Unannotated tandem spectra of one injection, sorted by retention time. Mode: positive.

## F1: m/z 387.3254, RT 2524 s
ion at 135.093, 3
ion at 173.105, 7
ion at 187.207, 3
ion at 201.070, 100
ion at 202.082, 10
ion at 203.196, 2
ion at 215.155, 3
ion at 217.237, 6
ion at 219.141, 13
ion at 231.100, 3
ion at 243.196, 4
ion at 301.337, 2
ion at 313.386, 2
ion at 327.205, 3
ion at 331.283, 3
ion at 333.340, 2
ion at 351.432, 5
ion at 369.299, 31
ion at 370.317, 9

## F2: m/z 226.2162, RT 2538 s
ion at 94.058, 7
ion at 95.994, 3
ion at 98.037, 4
ion at 118.083, 6
ion at 122.036, 5
ion at 123.101, 9
ion at 124.045, 3
ion at 129.013, 6
ion at 136.116, 8
ion at 140.153, 6
ion at 141.135, 13
ion at 149.101, 3
ion at 150.190, 5
ion at 152.001, 16
ion at 154.065, 8
ion at 166.066, 60
ion at 167.160, 28
ion at 168.217, 7
ion at 180.184, 14
ion at 181.188, 10
ion at 184.069, 13
ion at 191.010, 3
ion at 194.202, 10
ion at 208.125, 100
ion at 209.124, 49
ion at 210.243, 3

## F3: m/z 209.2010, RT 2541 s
ion at 68.889, 8
ion at 84.036, 2
ion at 84.990, 3
ion at 89.016, 4
ion at 95.091, 9
ion at 99.007, 3
ion at 110.121, 3
ion at 121.142, 5
ion at 123.112, 9
ion at 125.154, 3
ion at 127.073, 2
ion at 133.177, 3
ion at 147.159, 5
ion at 149.025, 17
ion at 153.812, 5
ion at 163.121, 19
ion at 167.114, 39
ion at 168.166, 26
ion at 173.122, 11
ion at 181.093, 13
ion at 191.121, 100
ion at 192.161, 21

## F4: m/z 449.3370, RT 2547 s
ion at 109.025, 10
ion at 123.072, 9
ion at 125.002, 5
ion at 128.867, 10
ion at 135.087, 5
ion at 137.171, 5
ion at 141.160, 6
ion at 171.219, 5
ion at 179.147, 5
ion at 190.962, 6
ion at 241.262, 5
ion at 263.168, 8
ion at 290.270, 16
ion at 291.329, 7
ion at 293.210, 8
ion at 295.277, 11
ion at 309.148, 8
ion at 344.223, 6
ion at 347.229, 10
ion at 361.206, 12
ion at 361.839, 7
ion at 365.377, 7
ion at 367.182, 5
ion at 376.382, 10
ion at 389.303, 26
ion at 391.326, 19
ion at 403.218, 9
ion at 404.402, 17
ion at 405.150, 7
ion at 407.310, 7
ion at 413.397, 26
ion at 421.667, 8
ion at 431.373, 100
ion at 432.319, 31
ion at 433.057, 15
ion at 441.285, 8

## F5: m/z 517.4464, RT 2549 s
ion at 363.344, 15
ion at 405.361, 100
ion at 406.420, 3
ion at 445.456, 4
ion at 461.387, 2
ion at 502.433, 11

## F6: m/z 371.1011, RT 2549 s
ion at 97.102, 4
ion at 108.933, 5
ion at 109.851, 4
ion at 111.043, 8
ion at 128.954, 12
ion at 129.055, 8
ion at 136.961, 6
ion at 178.940, 5
ion at 181.887, 5
ion at 195.037, 9
ion at 221.781, 5
ion at 239.072, 5
ion at 243.037, 5
ion at 244.960, 6
ion at 258.728, 5
ion at 267.000, 18
ion at 268.261, 8
ion at 285.009, 44
ion at 314.276, 5
ion at 324.326, 11
ion at 325.330, 100
ion at 326.335, 12
ion at 352.399, 8
ion at 355.069, 24

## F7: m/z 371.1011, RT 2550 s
ion at 128.976, 6
ion at 146.992, 6
ion at 241.134, 4
ion at 259.139, 23
ion at 268.228, 5
ion at 300.284, 3
ion at 325.344, 7
ion at 352.283, 3
ion at 353.244, 5
ion at 355.101, 100

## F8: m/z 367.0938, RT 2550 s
ion at 97.101, 69
ion at 111.117, 49
ion at 127.924, 38
ion at 128.952, 43
ion at 207.185, 38
ion at 226.880, 40
ion at 256.187, 35
ion at 264.100, 42
ion at 310.314, 100
ion at 311.316, 47
ion at 352.759, 47

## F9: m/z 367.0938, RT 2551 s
ion at 83.079, 2
ion at 123.077, 7
ion at 125.118, 3
ion at 163.186, 2
ion at 185.214, 3
ion at 203.026, 2
ion at 213.220, 4
ion at 226.142, 5
ion at 237.231, 4
ion at 239.244, 3
ion at 241.252, 7
ion at 249.164, 3
ion at 251.249, 3
ion at 255.307, 2
ion at 265.235, 3
ion at 268.333, 7
ion at 279.261, 2
ion at 280.195, 2
ion at 283.245, 4
ion at 297.313, 7
ion at 307.329, 16
ion at 309.030, 76
ion at 311.350, 15
ion at 323.062, 5
ion at 325.377, 3
ion at 330.746, 2
ion at 335.414, 2
ion at 339.059, 5
ion at 340.205, 28
ion at 349.372, 100
ion at 350.307, 6
ion at 351.236, 2

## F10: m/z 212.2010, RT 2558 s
ion at 58.022, 18
ion at 86.102, 78
ion at 88.028, 3
ion at 100.120, 57
ion at 111.098, 16
ion at 123.155, 18
ion at 125.095, 27
ion at 137.135, 13
ion at 138.166, 22
ion at 141.052, 82
ion at 151.076, 10
ion at 152.168, 100
ion at 153.103, 31
ion at 154.070, 53
ion at 155.112, 7
ion at 170.065, 36
ion at 170.848, 9
ion at 180.102, 5
ion at 181.080, 16
ion at 194.164, 81
ion at 195.134, 12

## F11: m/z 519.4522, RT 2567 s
ion at 209.025, 2
ion at 210.060, 2
ion at 292.205, 2
ion at 311.375, 3
ion at 347.405, 3
ion at 353.404, 4
ion at 363.406, 4
ion at 364.432, 10
ion at 365.425, 9
ion at 389.382, 3
ion at 405.318, 17
ion at 406.401, 58
ion at 407.366, 100
ion at 408.303, 8
ion at 435.076, 4
ion at 445.427, 7
ion at 446.492, 3
ion at 447.514, 8
ion at 459.680, 8
ion at 460.431, 2
ion at 461.407, 10
ion at 462.068, 5
ion at 463.422, 6
ion at 473.488, 6
ion at 474.495, 3
ion at 475.452, 3
ion at 483.476, 6
ion at 484.279, 2
ion at 490.226, 3
ion at 492.653, 5
ion at 501.454, 53
ion at 502.546, 7
ion at 503.467, 6
ion at 504.598, 14

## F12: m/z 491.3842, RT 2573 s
ion at 134.986, 5
ion at 210.185, 10
ion at 213.235, 8
ion at 233.131, 15
ion at 234.171, 5
ion at 264.256, 8
ion at 270.230, 11
ion at 289.862, 7
ion at 292.278, 5
ion at 337.179, 9
ion at 359.408, 10
ion at 361.672, 5
ion at 362.938, 5
ion at 376.445, 5
ion at 379.242, 7
ion at 387.282, 9
ion at 409.340, 9
ion at 417.501, 11
ion at 421.388, 5
ion at 431.305, 32
ion at 433.463, 10
ion at 435.271, 23
ion at 445.808, 17
ion at 446.678, 11
ion at 448.680, 9
ion at 449.810, 8
ion at 455.259, 20
ion at 456.231, 14
ion at 461.798, 5
ion at 463.455, 10
ion at 471.534, 7
ion at 473.367, 100
ion at 474.439, 22
ion at 475.262, 9
ion at 482.091, 6
ion at 483.290, 20

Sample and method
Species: Homo sapiens
Acquired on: LTQ Orbitrap Velos
This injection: material: primary lung fibroblasts; treatment: mock infection (no virus); method: lipidomics LC-MS/MS, positive mode, HSS T3, LTQ Orbitrap Velos; time: 48 h
Data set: Primary human fibroblasts lipidome response to an icMERS coronavirus
Repository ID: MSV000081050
